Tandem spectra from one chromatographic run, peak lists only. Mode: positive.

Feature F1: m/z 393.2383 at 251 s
m/z, Relative intensity
83.086, 82
84.089, 7
103.076, 2
175.050, 11
193.061, 100
194.064, 12
211.071, 48
212.074, 6
229.082, 5
293.149, 19
294.152, 4
375.228, 3
393.239, 2

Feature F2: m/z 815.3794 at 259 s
m/z, Relative intensity
83.050, 5
111.044, 21
129.055, 6
149.071, 23
155.070, 100
156.074, 9
173.081, 49
174.084, 4
175.050, 6
175.087, 7
193.097, 26
213.102, 15
215.118, 6
217.107, 51
218.110, 6
231.113, 4
255.134, 4
259.108, 33
260.111, 6
261.133, 8
303.134, 5
365.170, 21
366.174, 5
389.180, 9
433.207, 21
434.210, 6
581.269, 7
649.305, 5

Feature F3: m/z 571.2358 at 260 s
m/z, Relative intensity
89.061, 1
103.076, 2
111.046, 1
114.092, 1
140.068, 2
147.101, 1
149.071, 1
155.070, 2
173.081, 1
202.110, 1
217.107, 1
219.080, 1
342.116, 1
455.188, 1
479.248, 1
571.235, 100

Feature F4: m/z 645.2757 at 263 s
m/z, Relative intensity
89.061, 20
103.076, 18
107.072, 23
111.046, 37
129.056, 9
149.071, 75
155.070, 100
158.120, 11
173.081, 42
175.053, 10
175.087, 14
193.097, 59
213.105, 21
217.107, 91
218.114, 10
219.076, 96
220.079, 14
241.097, 10
255.138, 13
259.107, 34
261.133, 15
281.113, 22
323.114, 22
365.170, 48
366.174, 13
367.140, 11
517.158, 10
645.271, 22

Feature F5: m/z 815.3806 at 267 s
m/z, Relative intensity
83.050, 5
111.044, 24
129.055, 7
149.071, 20
155.070, 100
156.073, 9
173.081, 53
174.084, 5
175.050, 6
175.087, 6
193.097, 27
213.102, 10
215.118, 5
217.107, 50
218.110, 6
231.113, 8
241.097, 5
259.107, 41
260.111, 7
261.133, 7
303.133, 6
365.170, 25
366.173, 5
389.180, 10
433.206, 23
434.210, 6
581.270, 6
649.307, 5

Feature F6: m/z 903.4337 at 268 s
m/z, Relative intensity
83.050, 6
111.044, 20
127.075, 4
129.055, 5
149.071, 17
155.070, 100
156.074, 8
173.081, 29
175.050, 5
175.087, 5
193.097, 22
213.102, 9
215.118, 4
217.107, 35
218.110, 4
231.113, 7
241.097, 4
259.107, 30
260.111, 6
261.133, 9
303.134, 6
365.170, 17
389.180, 5
433.207, 18
434.210, 4
581.271, 5
649.306, 8
650.309, 4

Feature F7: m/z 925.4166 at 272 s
m/z, Relative intensity
89.061, 1
103.077, 1
133.087, 1
149.072, 1
155.072, 1
217.110, 2
219.080, 2
220.082, 1
342.122, 2
405.171, 1
473.206, 1
475.208, 1
543.248, 1
689.307, 1
759.349, 1
777.353, 3
778.371, 2
925.414, 100

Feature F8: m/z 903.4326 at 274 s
m/z, Relative intensity
83.050, 5
111.044, 17
129.055, 5
149.071, 18
155.070, 100
156.073, 8
173.081, 31
175.050, 5
175.087, 5
193.097, 24
199.096, 4
213.102, 9
215.118, 4
217.107, 38
218.110, 4
231.112, 7
241.097, 4
259.107, 34
260.111, 5
261.133, 11
303.133, 7
365.170, 21
366.173, 4
389.180, 6
433.207, 22
434.210, 6
581.270, 5
649.306, 11

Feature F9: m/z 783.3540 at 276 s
m/z, Relative intensity
83.050, 9
101.060, 8
111.044, 53
123.081, 5
129.055, 18
147.065, 5
149.071, 21
155.070, 100
156.073, 8
173.081, 59
174.084, 6
185.081, 16
193.097, 13
199.096, 5
213.102, 8
217.107, 46
218.110, 4
229.107, 13
259.108, 20
273.097, 17
365.170, 11
389.180, 7
401.180, 28
402.183, 7
433.206, 14
617.280, 32
618.283, 11
783.353, 17

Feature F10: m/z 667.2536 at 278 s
m/z, Relative intensity
83.050, 1
89.060, 2
103.076, 9
111.044, 3
129.055, 1
133.086, 1
147.101, 3
155.070, 18
156.074, 1
173.081, 8
195.050, 2
200.237, 3
217.107, 8
219.076, 6
225.043, 10
227.022, 2
251.057, 2
261.133, 2
345.153, 1
389.180, 2
405.163, 1
433.207, 4
493.215, 2
501.184, 1
519.194, 2
623.269, 1
649.307, 1
667.258, 100

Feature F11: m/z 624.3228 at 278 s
m/z, Relative intensity
83.050, 4
89.060, 10
103.076, 38
111.044, 15
113.060, 100
114.063, 7
129.055, 3
133.086, 6
147.101, 13
155.070, 90
156.073, 8
173.081, 25
175.097, 10
217.107, 40
218.110, 5
225.043, 60
226.043, 12
227.021, 9
227.041, 4
251.058, 7
261.133, 13
295.084, 4
329.159, 15
330.162, 3
389.180, 6
433.206, 37
434.210, 10
545.259, 3

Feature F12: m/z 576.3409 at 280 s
m/z, Relative intensity
83.086, 6
89.060, 4
103.076, 8
111.044, 2
114.092, 3
123.092, 16
147.101, 2
149.071, 19
155.070, 7
158.118, 3
167.081, 100
168.085, 9
173.081, 3
193.097, 3
217.107, 2
219.077, 3
249.160, 2
315.144, 6
359.135, 48
360.138, 13
441.213, 17
442.216, 7
523.291, 5
524.294, 2

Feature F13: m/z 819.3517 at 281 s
m/z, Relative intensity
83.050, 2
89.061, 1
101.061, 1
111.044, 6
114.093, 1
127.077, 1
129.057, 2
140.068, 2
155.070, 30
156.075, 1
158.119, 1
173.081, 11
199.099, 1
217.107, 8
219.076, 4
261.137, 2
389.181, 3
433.206, 3
473.205, 1
703.315, 1
775.377, 1
776.379, 1
819.352, 100

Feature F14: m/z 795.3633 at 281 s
m/z, Relative intensity
83.050, 5
101.060, 3
111.044, 19
127.075, 3
129.055, 6
149.071, 2
155.070, 100
156.073, 7
173.081, 55
174.084, 5
193.097, 4
199.096, 3
217.107, 42
218.110, 5
231.113, 3
259.107, 10
261.133, 4
303.134, 2
345.154, 3
389.180, 14
390.184, 3
433.206, 21
434.209, 5
605.281, 3
649.305, 5

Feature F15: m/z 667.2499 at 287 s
m/z, Relative intensity
83.050, 6
89.060, 8
101.060, 4
103.076, 15
107.071, 3
111.044, 17
127.075, 4
129.055, 6
147.102, 3
155.070, 100
173.081, 45
175.050, 3
193.097, 4
199.097, 5
201.065, 3
217.107, 45
219.076, 51
237.087, 5
261.133, 17
263.103, 5
281.113, 8
325.139, 6
345.154, 3
389.180, 22
433.207, 16
435.175, 9
477.232, 4
667.258, 95

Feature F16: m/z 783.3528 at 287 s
m/z, Relative intensity
83.050, 11
101.060, 10
111.044, 53
129.055, 21
149.071, 22
155.070, 100
156.074, 10
173.081, 57
175.050, 7
185.081, 20
193.097, 26
199.096, 6
213.102, 11
215.118, 7
217.107, 45
229.107, 13
231.113, 11
241.097, 8
259.107, 40
303.134, 7
365.170, 24
401.180, 41
402.183, 9
433.206, 7
549.243, 6
617.280, 17
618.284, 7
783.354, 11

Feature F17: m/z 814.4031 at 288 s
m/z, Relative intensity
83.050, 4
87.045, 42
89.060, 3
102.092, 4
111.044, 16
114.092, 3
127.077, 4
129.055, 4
149.071, 3
149.082, 4
155.070, 100
156.073, 9
158.118, 5
173.081, 26
193.097, 4
217.107, 42
218.110, 5
219.080, 4
251.080, 3
259.113, 4
261.133, 8
303.143, 11
389.181, 6
433.206, 30
434.209, 6
519.243, 4
649.307, 9
650.311, 4

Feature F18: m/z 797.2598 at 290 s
m/z, Relative intensity
87.045, 4
111.044, 2
145.016, 2
155.070, 12
163.028, 9
173.081, 3
181.038, 2
217.107, 4
251.080, 84
252.083, 7
255.053, 4
273.064, 21
274.068, 2
291.075, 5
317.090, 7
361.116, 100
362.120, 17
363.121, 2
433.207, 3
471.153, 23
472.157, 6
577.218, 4

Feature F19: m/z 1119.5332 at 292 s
m/z, Relative intensity
83.050, 7
111.044, 17
127.075, 4
129.055, 5
149.071, 13
155.070, 100
156.073, 7
173.081, 27
175.050, 5
175.087, 5
193.097, 20
199.096, 3
213.102, 10
215.118, 4
217.107, 31
218.114, 3
231.113, 5
241.097, 3
259.107, 24
260.111, 4
261.133, 8
303.134, 4
365.170, 11
389.180, 5
433.207, 14
434.210, 3
581.271, 4
649.306, 6

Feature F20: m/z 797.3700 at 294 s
m/z, Relative intensity
83.050, 8
111.044, 23
127.075, 4
129.055, 6
149.071, 10
155.070, 100
156.073, 9
173.081, 23
175.050, 8
175.087, 4
193.097, 19
213.102, 10
215.118, 5
217.107, 20
231.113, 19
241.097, 8
259.107, 61
260.111, 10
261.133, 5
285.123, 4
303.134, 17
347.159, 4
365.170, 8
433.207, 7
475.206, 7
519.233, 5
649.305, 4
797.369, 11

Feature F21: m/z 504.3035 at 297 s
m/z, Relative intensity
95.016, 3
103.076, 100
104.079, 6
115.076, 3
135.047, 2
147.047, 7
147.101, 25
148.105, 2
159.101, 3
163.060, 2
167.055, 2
181.071, 6
191.073, 5
193.071, 2
207.086, 13
208.087, 3
251.113, 9
252.114, 2
263.113, 3

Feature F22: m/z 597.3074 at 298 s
m/z, Relative intensity
103.076, 1
155.072, 1
389.214, 2
597.309, 100

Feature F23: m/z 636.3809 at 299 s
m/z, Relative intensity
87.044, 3
89.060, 5
95.016, 4
103.076, 100
104.079, 5
115.076, 4
117.091, 3
133.086, 2
147.047, 15
147.101, 25
155.070, 2
159.102, 3
167.055, 2
181.071, 3
191.073, 6
207.086, 5
235.099, 3
251.113, 5
263.112, 3

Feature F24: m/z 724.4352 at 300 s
m/z, Relative intensity
87.045, 4
89.060, 8
95.016, 4
101.060, 2
103.076, 100
104.079, 5
111.044, 2
115.076, 5
117.091, 5
133.086, 4
147.047, 13
147.101, 28
155.070, 11
159.101, 4
167.055, 2
173.081, 4
181.071, 3
191.073, 6
207.087, 5
217.107, 3
235.099, 3
251.113, 4
263.113, 3
273.064, 3
337.122, 2
344.130, 7
401.145, 4
724.432, 2

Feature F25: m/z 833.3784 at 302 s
m/z, Relative intensity
83.050, 9
101.060, 6
111.044, 44
112.048, 3
123.081, 4
127.075, 4
129.055, 15
147.065, 5
147.080, 3
155.070, 100
156.073, 9
173.081, 41
174.084, 4
175.075, 4
185.080, 3
199.096, 4
217.107, 35
218.110, 4
229.107, 13
247.096, 2
261.133, 3
345.154, 3
389.180, 7
433.206, 10
434.210, 2
649.306, 3
833.376, 44

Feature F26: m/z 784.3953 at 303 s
m/z, Relative intensity
83.050, 6
89.060, 3
101.060, 8
103.076, 3
111.044, 16
114.092, 3
127.076, 4
129.055, 5
155.070, 100
156.073, 11
158.118, 4
173.081, 29
174.087, 3
199.097, 3
217.107, 31
218.110, 4
261.133, 11
389.180, 7
433.206, 12
434.209, 4
477.233, 4
605.281, 4
649.305, 8
650.309, 4
693.332, 17
694.336, 7

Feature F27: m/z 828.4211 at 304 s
m/z, Relative intensity
83.050, 5
99.044, 4
101.060, 57
102.063, 3
111.044, 16
127.076, 3
129.055, 4
155.070, 100
156.074, 10
163.096, 5
173.081, 24
187.096, 3
193.097, 2
199.096, 3
217.107, 38
218.110, 4
259.107, 3
261.133, 8
317.159, 11
318.162, 3
365.170, 2
389.179, 5
433.206, 30
434.210, 8
477.234, 2
533.259, 5
649.305, 10
650.310, 4

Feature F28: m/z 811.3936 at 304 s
m/z, Relative intensity
83.050, 5
89.060, 2
99.044, 3
101.060, 53
102.063, 3
103.076, 4
111.044, 14
127.075, 4
129.055, 4
149.071, 3
155.070, 100
156.073, 10
163.096, 3
173.081, 23
199.096, 3
217.107, 35
218.110, 4
261.133, 8
317.159, 9
389.180, 5
433.206, 25
434.210, 6
533.258, 3
649.306, 6
650.309, 2

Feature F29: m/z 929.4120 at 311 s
m/z, Relative intensity
83.050, 7
89.060, 3
101.060, 3
107.071, 4
111.044, 20
127.075, 4
129.055, 4
155.070, 100
156.073, 9
173.081, 29
174.084, 2
175.050, 2
199.096, 4
201.066, 2
217.107, 36
218.110, 4
219.076, 42
220.079, 5
261.133, 7
263.102, 4
281.113, 5
325.139, 4
389.180, 5
433.206, 14
434.209, 3
435.174, 4
649.306, 5

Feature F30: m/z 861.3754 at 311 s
m/z, Relative intensity
107.070, 8
111.044, 24
149.071, 38
155.070, 100
156.073, 8
173.081, 28
175.050, 6
175.086, 10
193.097, 31
213.102, 8
217.107, 43
219.076, 47
220.079, 6
231.113, 7
241.097, 8
255.133, 6
259.107, 41
260.110, 6
261.133, 9
281.113, 8
303.134, 8
323.113, 8
365.170, 34
366.173, 7
433.206, 20
435.174, 5
581.270, 8
861.375, 7

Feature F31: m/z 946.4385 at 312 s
m/z, Relative intensity
83.050, 6
89.060, 3
107.071, 4
111.044, 18
127.075, 4
129.055, 3
155.070, 100
156.073, 8
173.081, 30
199.096, 4
217.107, 42
218.110, 4
219.076, 46
220.079, 6
261.133, 10
263.102, 5
281.113, 7
325.139, 5
389.180, 7
391.148, 3
433.206, 21
434.210, 5
435.175, 6
477.232, 3
649.306, 9
650.310, 3
929.411, 6
930.416, 4

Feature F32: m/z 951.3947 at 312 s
m/z, Relative intensity
111.046, 1
149.072, 1
155.070, 3
156.075, 1
158.120, 1
173.083, 1
217.111, 1
219.080, 1
759.354, 1
907.409, 2
908.406, 1
951.393, 100

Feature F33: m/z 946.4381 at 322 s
m/z, Relative intensity
83.050, 5
89.060, 4
107.070, 6
111.044, 19
127.075, 4
155.070, 100
156.073, 9
173.081, 30
199.096, 4
217.107, 44
218.110, 5
219.076, 51
220.079, 6
261.133, 11
263.102, 4
281.113, 11
325.139, 7
389.180, 7
391.148, 3
433.206, 25
434.209, 6
435.174, 7
477.232, 3
484.183, 5
649.305, 11
650.309, 4
929.411, 6
930.416, 3

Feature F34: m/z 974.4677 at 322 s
m/z, Relative intensity
83.050, 5
89.060, 4
107.071, 5
111.044, 16
127.075, 4
129.055, 4
151.034, 4
155.070, 100
156.073, 8
173.081, 30
199.096, 4
217.107, 43
218.110, 4
219.076, 48
220.079, 5
261.133, 10
263.102, 5
281.113, 10
325.139, 7
389.180, 7
433.206, 24
434.210, 5
435.174, 6
477.232, 3
649.306, 10
650.310, 3
929.412, 6
930.412, 3

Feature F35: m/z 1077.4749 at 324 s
m/z, Relative intensity
83.050, 7
89.060, 4
107.070, 5
111.044, 23
127.075, 4
129.055, 5
149.071, 31
155.070, 100
156.073, 9
173.081, 27
175.050, 7
175.087, 8
193.097, 26
213.102, 10
215.118, 4
217.107, 30
219.076, 34
220.079, 4
231.113, 6
241.097, 6
259.107, 29
260.111, 4
261.133, 6
303.134, 5
323.113, 6
365.170, 17
433.206, 10
581.269, 4

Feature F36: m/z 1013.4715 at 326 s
m/z, Relative intensity
83.050, 8
111.044, 22
127.075, 4
129.055, 5
149.071, 9
155.070, 100
156.073, 8
173.081, 22
175.050, 6
193.097, 15
213.102, 8
215.118, 4
217.107, 19
231.112, 14
241.097, 8
251.080, 6
259.107, 41
260.111, 7
261.133, 5
285.124, 3
303.133, 13
361.117, 8
365.170, 6
389.181, 4
433.207, 7
475.206, 5
519.234, 4
1013.471, 5

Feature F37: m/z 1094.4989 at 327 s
m/z, Relative intensity
83.050, 4
89.061, 4
107.071, 6
111.045, 24
129.056, 4
149.071, 27
155.070, 100
156.075, 4
173.083, 30
175.053, 8
175.089, 9
193.097, 28
213.105, 8
217.107, 32
219.077, 35
220.083, 3
228.271, 4
231.116, 7
241.101, 8
259.108, 34
260.115, 3
261.137, 4
303.138, 3
323.121, 9
365.170, 16
433.217, 10
1077.491, 7
1078.479, 3

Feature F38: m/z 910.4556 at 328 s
m/z, Relative intensity
83.050, 6
101.060, 2
111.044, 16
127.075, 4
129.055, 3
155.070, 100
156.073, 9
173.081, 23
174.084, 2
199.096, 3
217.107, 25
218.110, 3
261.133, 4
389.180, 5
433.207, 7
865.405, 12
866.409, 2
910.447, 2

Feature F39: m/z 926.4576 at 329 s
m/z, Relative intensity
83.050, 6
101.060, 2
111.044, 14
127.075, 4
129.055, 4
155.070, 100
156.073, 10
173.081, 24
174.084, 2
199.096, 3
217.107, 23
218.110, 3
261.133, 5
389.180, 5
433.206, 7
865.405, 5
866.408, 4
909.431, 7
910.434, 4

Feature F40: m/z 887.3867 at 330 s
m/z, Relative intensity
155.072, 1
887.387, 100

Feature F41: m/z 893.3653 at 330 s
m/z, Relative intensity
83.050, 14
111.044, 23
127.075, 6
129.055, 5
155.070, 100
156.074, 11
173.081, 10
179.000, 12
217.107, 9
266.079, 5
267.052, 6
271.026, 16
289.037, 16
315.051, 5
352.117, 5
374.129, 14
375.132, 4
377.089, 29
378.091, 7
379.090, 7
438.153, 13
438.655, 8
439.155, 6
460.166, 49
460.668, 30
461.168, 21
461.669, 10
462.165, 6

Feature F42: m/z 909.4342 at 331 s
m/z, Relative intensity
83.050, 6
101.060, 2
111.044, 16
113.060, 2
127.075, 5
129.055, 3
137.060, 2
155.070, 100
156.073, 8
173.081, 23
174.084, 2
199.096, 3
217.107, 22
218.110, 2
261.133, 5
389.180, 5
433.207, 7
865.406, 4
909.432, 3

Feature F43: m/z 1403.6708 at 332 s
m/z, Relative intensity
83.050, 7
101.060, 2
111.044, 16
113.060, 2
127.075, 4
129.055, 4
155.070, 100
156.073, 7
173.081, 24
199.096, 3
217.107, 26
261.133, 8
389.180, 5
433.206, 12
477.232, 3
649.306, 6
865.404, 2

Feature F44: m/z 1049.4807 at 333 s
m/z, Relative intensity
83.050, 9
101.060, 5
111.044, 41
112.048, 3
123.081, 3
127.076, 4
129.055, 13
147.065, 3
147.082, 3
155.070, 100
156.074, 8
173.081, 37
174.084, 3
175.075, 5
185.084, 2
199.096, 4
217.107, 30
218.110, 3
229.107, 11
247.101, 2
261.133, 3
345.155, 2
371.170, 3
389.181, 7
433.207, 8
434.209, 2
649.306, 2
1049.479, 8

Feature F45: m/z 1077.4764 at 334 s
m/z, Relative intensity
83.050, 6
89.060, 4
107.070, 4
111.044, 23
129.055, 5
149.071, 30
155.070, 100
156.074, 9
173.081, 26
175.050, 5
175.087, 7
193.097, 26
213.102, 6
217.107, 30
219.076, 34
220.080, 4
231.113, 8
241.097, 8
259.107, 32
260.111, 5
261.133, 6
281.113, 4
303.133, 8
321.144, 4
347.160, 5
365.170, 20
433.207, 8
581.270, 5

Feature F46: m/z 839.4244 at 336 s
m/z, Relative intensity
83.050, 5
85.065, 3
101.060, 2
111.044, 15
127.075, 4
129.055, 5
129.091, 44
130.094, 3
155.070, 100
156.073, 9
173.081, 31
174.084, 3
199.096, 3
217.107, 37
218.110, 4
261.133, 7
345.191, 6
389.180, 9
433.206, 20
434.210, 5
605.281, 2
649.306, 5
650.310, 2

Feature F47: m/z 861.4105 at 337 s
m/z, Relative intensity
103.077, 1
111.045, 2
149.071, 1
155.070, 8
173.081, 3
193.100, 1
217.107, 2
219.080, 2
259.112, 1
270.315, 13
271.323, 2
365.177, 1
433.216, 1
473.209, 1
627.312, 1
773.372, 1
861.408, 100

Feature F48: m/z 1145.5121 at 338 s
m/z, Relative intensity
83.050, 7
89.060, 2
101.060, 2
107.071, 2
111.044, 18
113.060, 2
127.075, 4
129.055, 4
155.070, 100
156.073, 8
173.081, 26
174.084, 2
175.050, 2
199.096, 4
201.066, 2
217.107, 32
218.110, 3
219.076, 36
220.079, 4
261.133, 6
263.102, 4
281.113, 4
325.139, 3
389.180, 6
433.207, 12
434.210, 3
435.174, 4
649.306, 5

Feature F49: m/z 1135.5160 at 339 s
m/z, Relative intensity
103.077, 3
155.070, 5
217.109, 1
270.289, 2
270.315, 39
271.318, 11
285.014, 2
399.169, 1
473.207, 1
615.274, 1
689.309, 1
1135.513, 100

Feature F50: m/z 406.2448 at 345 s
m/z, Relative intensity
83.050, 4
85.065, 6
111.044, 6
127.075, 4
129.054, 2
129.091, 60
130.094, 5
155.070, 100
156.074, 10
173.081, 5
217.107, 13
301.164, 5
335.153, 3
345.190, 52
346.194, 13
389.180, 7

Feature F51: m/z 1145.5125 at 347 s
m/z, Relative intensity
83.050, 6
89.060, 2
101.060, 2
107.070, 3
111.044, 18
127.075, 4
129.055, 4
155.070, 100
156.073, 9
173.081, 26
174.084, 2
175.050, 2
199.096, 3
217.107, 33
218.110, 3
219.076, 39
220.079, 4
261.133, 7
263.102, 4
281.113, 5
325.139, 6
389.180, 5
433.206, 13
434.209, 3
435.175, 5
649.306, 6

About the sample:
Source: Homo sapiens
Instrument: Q Exactive
Study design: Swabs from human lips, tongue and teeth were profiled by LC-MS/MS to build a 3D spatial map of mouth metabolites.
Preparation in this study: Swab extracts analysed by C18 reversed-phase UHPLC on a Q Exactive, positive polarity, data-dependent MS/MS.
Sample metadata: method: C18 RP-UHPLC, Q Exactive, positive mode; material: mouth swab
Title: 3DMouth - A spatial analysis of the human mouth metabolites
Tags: Human, Swab, Mouth, Teeth
